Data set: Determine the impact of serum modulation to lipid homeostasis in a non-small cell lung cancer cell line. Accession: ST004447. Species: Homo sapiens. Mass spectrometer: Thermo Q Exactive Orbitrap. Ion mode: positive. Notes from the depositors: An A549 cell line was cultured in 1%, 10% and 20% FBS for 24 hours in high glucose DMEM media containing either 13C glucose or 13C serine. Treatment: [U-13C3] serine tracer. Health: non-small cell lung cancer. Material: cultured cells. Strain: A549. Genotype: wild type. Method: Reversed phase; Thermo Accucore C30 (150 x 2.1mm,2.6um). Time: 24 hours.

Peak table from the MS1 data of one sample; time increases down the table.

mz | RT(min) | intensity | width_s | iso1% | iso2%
672.540 | 18.12 | 2.0e5 | 19 | - | -
698.358 | 18.12 | 1.5e5 | 33 | - | -
596.327 | 18.12 | 1.4e5 | 5 | - | -
744.580 | 18.13 | 5.3e5 | 7 | - | -
911.282 | 18.13 | 5.2e5 | 8 | 32 | 35
383.140 | 18.13 | 3.1e5 | 5 | - | -
439.202 | 18.13 | 3.1e5 | 4 | - | -
776.596 | 18.13 | 2.8e5 | 12 | - | -
807.636 | 18.13 | 2.0e5 | 14 | - | -
707.491 | 18.13 | 1.9e5 | 6 | - | -
858.279 | 18.13 | 1.5e5 | 10 | - | -
737.611 | 18.13 | 1.1e5 | 9 | - | -
721.506 | 18.14 | 7.0e5 | 7 | - | -
1000.786 | 18.14 | 4.9e5 | 6 | 79 | 27
417.227 | 18.14 | 3.8e5 | 24 | - | -
799.592 | 18.14 | 3.6e5 | 6 | - | -
873.621 | 18.14 | 3.4e5 | 6 | - | -
642.323 | 18.14 | 3.4e5 | 37 | - | -
1347.879 | 18.14 | 3.3e5 | 4 | 81 | 41
726.462 | 18.14 | 2.6e5 | 6 | 69 | -
251.046 | 18.14 | 2.3e5 | 5 | - | -
894.255 | 18.14 | 2.3e5 | 5 | - | -
804.528 | 18.14 | 2.2e5 | 10 | 68 | -
667.448 | 18.14 | 2.2e5 | 7 | - | -
650.643 | 18.14 | 1.8e5 | 11 | - | -
1325.900 | 18.14 | 1.8e5 | 3 | - | -
372.100 | 18.14 | 1.8e5 | 42 | - | -
888.441 | 18.14 | 1.8e5 | 19 | - | -
356.069 | 18.14 | 1.5e5 | 14 | - | -
1396.000 | 18.14 | 1.3e5 | 3 | - | -
1370.956 | 18.15 | 7.8e5 | 5 | 93 | 46
736.542 | 18.15 | 5.5e5 | 10 | 60 | -
629.551 | 18.15 | 3.4e5 | 5 | 39 | -
648.496 | 18.15 | 3.4e5 | 5 | - | -
778.588 | 18.15 | 2.5e5 | 3 | - | -
722.526 | 18.15 | 1.8e5 | 7 | - | -
762.559 | 18.15 | 1.7e5 | 4 | - | -
853.528 | 18.15 | 1.6e5 | 10 | - | -
862.553 | 18.15 | 1.4e5 | 5 | - | -
596.566 | 18.15 | 1.4e5 | 3 | - | -
1379.003 | 18.15 | 1.3e5 | 5 | 84 | -
651.648 | 18.15 | 1.3e5 | 6 | - | -
590.228 | 18.15 | 1.2e5 | 6 | - | -
646.581 | 18.16 | 5.0e5 | 5 | 47 | -
328.081 | 18.16 | 3.1e5 | 6 | - | -
731.492 | 18.16 | 3.0e5 | 7 | - | -
736.607 | 18.16 | 2.6e5 | 10 | - | -
495.235 | 18.16 | 1.9e5 | 7 | - | -
694.495 | 18.16 | 1.7e5 | 7 | 61 | -
372.318 | 18.16 | 1.2e5 | 6 | - | -
1050.787 | 18.16 | 9.7e4 | 3 | - | -
714.541 | 18.17 | 6.5e5 | 8 | 40 | -
795.597 | 18.17 | 6.2e5 | 7 | - | -
930.606 | 18.17 | 2.6e5 | 5 | 51 | -
889.578 | 18.17 | 1.7e5 | 6 | - | -
743.606 | 18.17 | 1.6e5 | 5 | - | -
561.560 | 18.17 | 1.5e5 | 6 | - | -
556.173 | 18.17 | 1.3e5 | 6 | - | -
623.309 | 18.18 | 2.3e5 | 35 | - | -
812.507 | 18.18 | 1.7e5 | 4 | - | -
726.503 | 18.18 | 1.6e5 | 5 | - | -
417.729 | 18.18 | 1.4e5 | 8 | - | -
249.133 | 18.18 | 1.2e5 | 13 | - | -
563.576 | 18.19 | 2.8e5 | 8 | 39 | -
530.477 | 18.19 | 2.5e5 | 7 | - | -
762.601 | 18.19 | 1.7e5 | 6 | - | -
495.440 | 18.19 | 1.1e5 | 5 | - | -
593.586 | 18.19 | 1.1e5 | 6 | - | -
484.347 | 18.19 | 1.1e5 | 9 | - | -
848.613 | 18.20 | 6.9e5 | 15 | - | -
771.563 | 18.20 | 3.7e5 | 5 | - | -
563.503 | 18.20 | 2.9e5 | 7 | - | -
844.581 | 18.20 | 2.6e5 | 9 | - | -
886.631 | 18.21 | 8.3e5 | 20 | - | -
738.540 | 18.21 | 6.8e5 | 14 | 48 | -
752.519 | 18.21 | 4.6e5 | 4 | 37 | -
589.518 | 18.21 | 4.2e5 | 7 | 39 | -
568.534 | 18.21 | 4.0e5 | 5 | 40 | -
610.613 | 18.21 | 3.7e5 | 7 | - | -
680.654 | 18.21 | 1.4e5 | 6 | - | -
522.507 | 18.21 | 1.1e5 | 4 | - | -
580.602 | 18.22 | 4.2e5 | 7 | 44 | -
1157.009 | 18.22 | 4.1e5 | 5 | 89 | 33
696.492 | 18.22 | 2.9e5 | 5 | 42 | -
628.537 | 18.22 | 1.6e5 | 9 | - | -
596.222 | 18.22 | 1.2e5 | 6 | - | -
411.383 | 18.22 | 9.5e4 | 3 | - | -
849.290 | 18.23 | 2.2e5 | 5 | - | -
924.270 | 18.23 | 1.0e5 | 3 | - | -
285.100 | 18.23 | 9.1e4 | 10 | - | -
874.273 | 18.24 | 5.1e5 | 6 | 30 | -
887.634 | 18.24 | 4.4e5 | 13 | 39 | -
556.493 | 18.24 | 2.7e5 | 8 | 40 | -
780.632 | 18.24 | 2.3e5 | 10 | 74 | -
533.492 | 18.24 | 2.0e5 | 6 | - | -
848.555 | 18.24 | 1.9e5 | 17 | 62 | -
972.249 | 18.24 | 1.5e5 | 7 | - | -
343.295 | 18.24 | 1.3e5 | 11 | - | -
851.250 | 18.24 | 1.0e5 | 4 | - | -
240.232 | 18.24 | 9.8e4 | 6 | - | -
591.534 | 18.25 | 1.6e5 | 8 | - | -
896.254 | 18.25 | 1.6e5 | 6 | - | -
611.616 | 18.25 | 1.6e5 | 9 | - | -
913.651 | 18.25 | 1.4e5 | 5 | - | -
682.540 | 18.25 | 1.3e5 | 5 | - | -
757.593 | 18.25 | 1.3e5 | 8 | - | -
704.212 | 18.25 | 1.2e5 | 12 | - | -
1036.260 | 18.25 | 9.8e4 | 5 | - | -
290.159 | 18.25 | 9.6e4 | 7 | - | -
572.306 | 18.25 | 9.5e4 | 5 | - | -
762.483 | 18.26 | 5.6e5 | 7 | 37 | -
613.518 | 18.26 | 3.8e5 | 6 | 44 | -
485.285 | 18.26 | 2.2e5 | 7 | - | -
1386.974 | 18.26 | 2.0e5 | 6 | 100 | -
630.191 | 18.26 | 1.8e5 | 39 | - | -
365.264 | 18.26 | 1.7e5 | 6 | - | -
850.620 | 18.26 | 1.7e5 | 7 | - | -
1074.304 | 18.26 | 1.4e5 | 7 | - | -
1398.028 | 18.26 | 1.4e5 | 4 | - | -
443.340 | 18.26 | 1.2e5 | 6 | - | -
275.257 | 18.26 | 1.0e5 | 6 | - | -
419.315 | 18.27 | 1.5e5 | 9 | - | -
906.258 | 18.27 | 1.5e5 | 7 | - | -
777.230 | 18.27 | 1.5e5 | 14 | 75 | -
669.621 | 18.27 | 1.0e5 | 3 | - | -
770.496 | 18.27 | 9.6e4 | 5 | - | -
266.283 | 18.28 | 2.5e5 | 6 | - | -
962.625 | 18.28 | 2.0e5 | 7 | - | -
438.297 | 18.28 | 1.7e5 | 6 | - | -
776.520 | 18.28 | 1.5e5 | 6 | - | -
783.608 | 18.28 | 1.4e5 | 5 | - | -
778.525 | 18.28 | 1.2e5 | 5 | - | -
253.275 | 18.28 | 1.2e5 | 5 | - | -
391.283 | 18.28 | 1.1e5 | 8 | - | -
777.616 | 18.28 | 1.1e5 | 3 | - | -
342.107 | 18.28 | 9.4e4 | 5 | - | -
541.290 | 18.28 | 9.3e4 | 5 | - | -
361.273 | 18.29 | 8.2e5 | 6 | 26 | -
484.281 | 18.29 | 7.6e5 | 7 | - | -
364.260 | 18.29 | 6.4e5 | 7 | - | -
782.603 | 18.29 | 1.7e5 | 7 | - | -
844.223 | 18.29 | 1.6e5 | 11 | - | -
556.173 | 18.29 | 1.4e5 | 3 | - | -
367.268 | 18.29 | 1.3e5 | 35 | - | -
1100.275 | 18.29 | 1.1e5 | 6 | - | -
380.241 | 18.29 | 1.1e5 | 10 | - | -
496.274 | 18.29 | 1.0e5 | 6 | - | -
642.529 | 18.29 | 1.0e5 | 3 | - | -
408.222 | 18.29 | 9.2e4 | 7 | - | -
967.315 | 18.30 | 3.6e5 | 6 | 62 | -
723.660 | 18.30 | 2.9e5 | 6 | - | -
966.316 | 18.30 | 2.6e5 | 7 | - | -
629.194 | 18.30 | 2.5e5 | 31 | - | -
712.338 | 18.30 | 1.8e5 | 29 | - | -
861.666 | 18.31 | 4.1e5 | 6 | 58 | -
555.175 | 18.31 | 2.2e5 | 35 | - | -
781.575 | 18.31 | 1.7e5 | 9 | - | -
390.276 | 18.31 | 1.7e5 | 6 | - | -
522.507 | 18.31 | 1.2e5 | 3 | - | -
604.347 | 18.31 | 1.2e5 | 2 | - | -
721.613 | 18.32 | 5.0e5 | 8 | 39 | -
849.617 | 18.32 | 4.3e5 | 19 | - | -
760.219 | 18.32 | 3.5e5 | 32 | 68 | -
632.524 | 18.32 | 1.6e5 | 3 | - | -
484.451 | 18.32 | 1.4e5 | 3 | - | -
755.578 | 18.32 | 1.2e5 | 3 | - | -
804.610 | 18.32 | 1.2e5 | 4 | - | -
940.680 | 18.33 | 6.0e5 | 5 | 45 | -
587.550 | 18.33 | 4.1e5 | 5 | 48 | -
764.555 | 18.33 | 3.3e5 | 6 | - | -
538.162 | 18.33 | 1.6e5 | 15 | - | -
582.508 | 18.33 | 1.5e5 | 4 | - | -
596.222 | 18.33 | 1.5e5 | 2 | - | -
788.498 | 18.33 | 1.3e5 | 5 | - | -
712.234 | 18.33 | 1.2e5 | 4 | - | -
350.326 | 18.33 | 9.8e4 | 8 | - | -
858.597 | 18.34 | 7.8e5 | 6 | 61 | -
832.239 | 18.34 | 2.5e5 | 35 | - | -
322.174 | 18.34 | 1.5e5 | 5 | - | -
856.581 | 18.35 | 8.2e5 | 5 | 45 | -
956.847 | 18.35 | 7.9e5 | 5 | 67 | 25
939.822 | 18.35 | 4.3e5 | 5 | 86 | -
804.589 | 18.35 | 3.8e5 | 9 | 63 | -
874.630 | 18.35 | 2.2e5 | 11 | - | -
463.130 | 18.35 | 2.2e5 | 33 | - | -
806.544 | 18.35 | 1.4e5 | 5 | - | -
740.555 | 18.36 | 7.6e5 | 11 | 48 | -
961.804 | 18.36 | 1.8e5 | 2 | - | -
652.145 | 18.37 | 2.3e5 | 6 | - | -
429.088 | 18.38 | 4.9e5 | 9 | - | -
983.256 | 18.38 | 3.8e5 | 9 | - | -
498.363 | 18.38 | 3.7e5 | 35 | - | -
651.144 | 18.38 | 3.4e5 | 10 | - | -
614.446 | 18.38 | 2.8e5 | 30 | - | -
833.240 | 18.38 | 2.5e5 | 14 | - | -
707.577 | 18.38 | 2.5e5 | 3 | - | -
932.621 | 18.38 | 2.5e5 | 5 | - | -
243.309 | 18.38 | 2.5e5 | 5 | - | -
703.213 | 18.38 | 2.0e5 | 30 | - | -
560.500 | 18.38 | 1.7e5 | 3 | - | -
600.467 | 18.38 | 1.5e5 | 9 | - | -
912.645 | 18.38 | 5.5e5 | 6 | 74 | -
984.253 | 18.38 | 4.0e5 | 4 | - | -
665.582 | 18.38 | 2.2e5 | 4 | - | -
522.515 | 18.39 | 6.4e5 | 6 | 35 | -
1139.859 | 18.39 | 5.0e5 | 4 | - | -
753.590 | 18.39 | 2.5e5 | 7 | - | -
359.028 | 18.39 | 2.4e5 | 6 | - | -
1133.334 | 18.39 | 2.0e5 | 4 | 172 | -
1138.354 | 18.40 | 8.1e5 | 5 | 134 | -
806.605 | 18.40 | 4.4e5 | 25 | 64 | -
1125.347 | 18.40 | 3.7e5 | 5 | 122 | -
1149.347 | 18.40 | 3.1e5 | 3 | 128 | -
220.061 | 18.40 | 1.7e5 | 7 | - | -
219.282 | 18.40 | 1.2e5 | 5 | - | -
783.064 | 18.41 | 7.7e5 | 11 | - | -
906.604 | 18.41 | 7.6e5 | 7 | - | -
773.080 | 18.41 | 6.2e5 | 9 | - | -
1298.094 | 18.41 | 4.2e5 | 5 | 103 | 62
1134.335 | 18.41 | 2.7e5 | 4 | - | -
336.310 | 18.41 | 1.9e5 | 12 | - | -
760.290 | 18.41 | 1.8e5 | 3 | - | -
817.567 | 18.42 | 3.6e5 | 13 | - | -
1153.878 | 18.42 | 3.1e5 | 8 | - | -
760.868 | 18.42 | 2.9e5 | 14 | - | -
629.550 | 18.42 | 2.8e5 | 6 | - | -
801.609 | 18.42 | 2.5e5 | 13 | - | -
998.681 | 18.43 | 6.5e5 | 10 | - | -
1140.368 | 18.43 | 4.9e5 | 5 | 101 | -
779.553 | 18.43 | 3.0e5 | 15 | - | -
790.587 | 18.43 | 2.3e5 | 7 | - | -
220.058 | 18.44 | 4.7e5 | 10 | - | -
907.608 | 18.44 | 3.9e5 | 6 | - | -
760.347 | 18.44 | 3.6e5 | 7 | 104 | -
729.552 | 18.45 | 4.4e5 | 8 | - | -
802.622 | 18.46 | 6.6e5 | 10 | - | -
585.523 | 18.46 | 4.7e5 | 6 | - | -
780.058 | 18.46 | 3.3e5 | 9 | - | -
220.841 | 18.46 | 3.2e5 | 9 | - | -
1154.382 | 18.46 | 3.0e5 | 6 | - | -
717.526 | 18.46 | 2.6e5 | 3 | - | -
851.556 | 18.46 | 2.6e5 | 14 | - | -
219.282 | 18.46 | 1.4e5 | 5 | - | -
1162.355 | 18.47 | 6.5e5 | 7 | 113 | -
806.638 | 18.47 | 4.1e5 | 11 | - | -
759.074 | 18.47 | 3.5e5 | 6 | - | -
786.086 | 18.47 | 2.7e5 | 8 | - | -
707.539 | 18.47 | 2.5e5 | 5 | - | -
202.259 | 18.47 | 1.5e5 | 7 | - | -
1163.859 | 18.48 | 5.3e5 | 9 | - | -
999.685 | 18.48 | 3.8e5 | 11 | - | -
570.572 | 18.48 | 3.6e5 | 6 | - | -
760.022 | 18.48 | 2.8e5 | 10 | 178 | -
844.534 | 18.48 | 2.6e5 | 9 | - | -
271.312 | 18.48 | 1.3e5 | 6 | - | -
1331.153 | 18.49 | 6.7e5 | 5 | 76 | -
1177.880 | 18.49 | 6.3e5 | 6 | 71 | -
765.601 | 18.49 | 4.7e5 | 7 | - | -
202.257 | 18.49 | 3.4e5 | 12 | - | -
818.567 | 18.49 | 3.1e5 | 6 | - | -
675.506 | 18.49 | 3.1e5 | 11 | - | -
760.227 | 18.49 | 3.1e5 | 4 | - | -
818.426 | 18.49 | 2.9e5 | 9 | - | -
552.560 | 18.49 | 2.7e5 | 5 | - | -
535.557 | 18.49 | 1.9e5 | 4 | - | -
758.599 | 18.49 | 1.8e5 | 9 | - | -
850.554 | 18.50 | 5.5e5 | 14 | - | -
823.602 | 18.50 | 2.6e5 | 8 | - | -
672.487 | 18.50 | 2.3e5 | 15 | - | -
627.533 | 18.50 | 2.3e5 | 7 | - | -
552.272 | 18.50 | 1.5e5 | 14 | - | -
1175.361 | 18.51 | 6.2e5 | 4 | 125 | -
798.092 | 18.51 | 4.6e5 | 7 | - | -
651.533 | 18.51 | 3.8e5 | 8 | - | -
712.525 | 18.51 | 3.7e5 | 6 | - | -
761.141 | 18.51 | 2.2e5 | 6 | - | -
267.171 | 18.51 | 2.1e5 | 59 | - | -
1178.882 | 18.52 | 3.2e5 | 4 | - | -
761.152 | 18.52 | 1.7e5 | 5 | - | -
580.601 | 18.52 | 1.2e5 | 8 | - | -
492.440 | 18.53 | 5.1e5 | 9 | 44 | -
876.568 | 18.53 | 2.5e5 | 9 | - | -
1188.871 | 18.53 | 2.5e5 | 9 | 119 | -
537.165 | 18.53 | 2.0e5 | 7 | - | -
823.606 | 18.53 | 1.8e5 | 5 | - | -
201.605 | 18.53 | 1.6e5 | 13 | - | -
796.075 | 18.54 | 5.1e5 | 12 | - | -
1189.876 | 18.54 | 3.0e5 | 3 | - | -
605.550 | 18.54 | 2.5e5 | 5 | - | -
475.414 | 18.54 | 1.8e5 | 7 | - | -
882.604 | 18.55 | 6.4e5 | 8 | 59 | 36
568.077 | 18.55 | 2.2e5 | 5 | - | -
419.315 | 18.55 | 1.8e5 | 3 | - | -
496.274 | 18.55 | 1.1e5 | 9 | - | -
690.544 | 18.55 | 9.6e4 | 5 | - | -
798.254 | 18.55 | 7.2e5 | 6 | 36 | -
694.529 | 18.55 | 5.1e5 | 8 | 29 | -
923.288 | 18.55 | 2.4e5 | 3 | - | -
399.250 | 18.55 | 1.8e5 | 13 | - | -
549.535 | 18.55 | 1.4e5 | 6 | - | -
391.283 | 18.55 | 1.3e5 | 5 | - | -
608.394 | 18.55 | 1.1e5 | 6 | - | -
756.592 | 18.56 | 7.0e5 | 24 | - | -
826.562 | 18.56 | 2.0e5 | 5 | - | -
865.639 | 18.56 | 1.6e5 | 4 | - | -
380.240 | 18.56 | 1.6e5 | 3 | - | -
826.620 | 18.57 | 4.4e5 | 13 | - | -
783.635 | 18.57 | 3.6e5 | 9 | 72 | -
810.092 | 18.57 | 2.9e5 | 10 | - | -
1097.633 | 18.57 | 2.6e5 | 5 | - | -
806.568 | 18.57 | 2.2e5 | 31 | - | -
760.815 | 18.57 | 2.1e5 | 5 | - | -
356.068 | 18.57 | 1.7e5 | 4 | - | -
600.467 | 18.57 | 1.6e5 | 6 | - | -
557.408 | 18.57 | 1.2e5 | 5 | - | -
624.236 | 18.58 | 5.2e5 | 7 | 48 | 37
797.083 | 18.58 | 3.0e5 | 8 | - | -
784.636 | 18.58 | 2.2e5 | 6 | - | -
620.565 | 18.58 | 2.2e5 | 6 | - | -
704.211 | 18.58 | 2.0e5 | 12 | - | -
508.019 | 18.58 | 1.9e5 | 3 | - | -
551.502 | 18.58 | 1.8e5 | 6 | - | -
535.501 | 18.58 | 1.1e5 | 5 | - | -
848.555 | 18.59 | 4.4e5 | 7 | 50 | -
861.617 | 18.59 | 1.6e5 | 4 | - | -
465.215 | 18.59 | 1.4e5 | 7 | - | -
269.189 | 18.59 | 1.2e5 | 7 | - | -
802.571 | 18.60 | 2.9e5 | 7 | - | -
1024.696 | 18.60 | 1.9e5 | 11 | - | -
920.619 | 18.60 | 1.7e5 | 3 | - | -
249.133 | 18.60 | 1.5e5 | 9 | - | -
781.558 | 18.60 | 1.4e5 | 7 | - | -
350.326 | 18.60 | 1.2e5 | 7 | - | -
610.527 | 18.60 | 1.1e5 | 8 | - | -
816.584 | 18.60 | 1.1e5 | 5 | - | -
757.622 | 18.61 | 7.6e5 | 9 | 43 | -
807.573 | 18.61 | 2.9e5 | 11 | - | -
908.236 | 18.61 | 2.0e5 | 37 | - | -
1143.851 | 18.61 | 2.0e5 | 2 | - | -
888.440 | 18.61 | 1.8e5 | 7 | - | -
847.638 | 18.61 | 1.5e5 | 9 | - | -
338.180 | 18.61 | 1.4e5 | 7 | - | -
773.528 | 18.62 | 3.5e5 | 7 | - | -
788.516 | 18.62 | 3.4e5 | 5 | - | -
1156.353 | 18.62 | 2.0e5 | 6 | - | -
698.358 | 18.62 | 1.9e5 | 6 | - | -
848.612 | 18.62 | 1.5e5 | 6 | - | -
858.598 | 18.63 | 5.8e5 | 14 | 66 | -
822.625 | 18.63 | 2.3e5 | 18 | - | -
765.602 | 18.63 | 2.2e5 | 6 | - | -
782.509 | 18.63 | 1.9e5 | 3 | - | -
865.641 | 18.63 | 1.8e5 | 11 | - | -
503.107 | 18.63 | 1.3e5 | 9 | - | -
938.663 | 18.63 | 1.3e5 | 7 | - | -
308.294 | 18.63 | 9.5e4 | 3 | - | -
609.524 | 18.64 | 3.4e5 | 5 | - | -
861.668 | 18.64 | 3.3e5 | 10 | 85 | 60
748.528 | 18.64 | 3.0e5 | 6 | 58 | -
780.554 | 18.64 | 2.9e5 | 6 | - | -
585.523 | 18.64 | 2.1e5 | 9 | - | -
614.177 | 18.64 | 1.7e5 | 17 | - | -
557.408 | 18.64 | 1.1e5 | 5 | - | -
521.503 | 18.65 | 5.4e5 | 26 | - | -
1168.853 | 18.65 | 2.4e5 | 6 | - | -
789.520 | 18.65 | 1.8e5 | 2 | - | -
556.173 | 18.65 | 1.6e5 | 8 | - | -
819.375 | 18.65 | 1.4e5 | 3 | - | -
804.490 | 18.65 | 1.3e5 | 3 | - | -
254.161 | 18.65 | 1.0e5 | 5 | - | -
704.577 | 18.66 | 1.9e5 | 26 | - | -
796.299 | 18.66 | 1.5e5 | 4 | - | -
840.626 | 18.67 | 1.8e5 | 8 | - | -
715.546 | 18.68 | 3.2e5 | 10 | - | -
790.587 | 18.68 | 2.7e5 | 16 | - | -
538.162 | 18.68 | 1.2e5 | 5 | - | -
666.638 | 18.69 | 3.2e5 | 7 | 57 | -
846.635 | 18.69 | 2.5e5 | 13 | - | -
816.627 | 18.69 | 2.2e5 | 13 | - | -
443.340 | 18.69 | 9.5e4 | 5 | - | -
510.524 | 18.69 | 9.3e4 | 5 | - | -
815.551 | 18.70 | 1.8e5 | 3 | - | -
391.284 | 18.70 | 9.8e4 | 5 | - | -
605.551 | 18.71 | 7.6e5 | 8 | 40 | -
744.206 | 18.71 | 3.3e5 | 7 | 60 | 47
808.511 | 18.71 | 2.3e5 | 5 | 55 | -
597.524 | 18.71 | 2.0e5 | 4 | - | -
1006.650 | 18.71 | 1.7e5 | 6 | - | -
848.631 | 18.71 | 1.5e5 | 9 | - | -
687.560 | 18.71 | 1.3e5 | 6 | - | -
556.442 | 18.71 | 1.2e5 | 5 | - | -
714.542 | 18.72 | 6.0e5 | 8 | - | -
541.538 | 18.72 | 4.3e5 | 5 | - | -
808.517 | 18.72 | 2.1e5 | 5 | 62 | -
537.165 | 18.72 | 1.8e5 | 64 | - | -
630.331 | 18.72 | 1.7e5 | 32 | - | -
716.200 | 18.72 | 1.2e5 | 14 | - | -
455.409 | 18.72 | 1.2e5 | 7 | - | -
372.318 | 18.72 | 1.1e5 | 15 | - | -
807.509 | 18.73 | 1.8e5 | 9 | - | -
766.679 | 18.73 | 1.6e5 | 3 | - | -
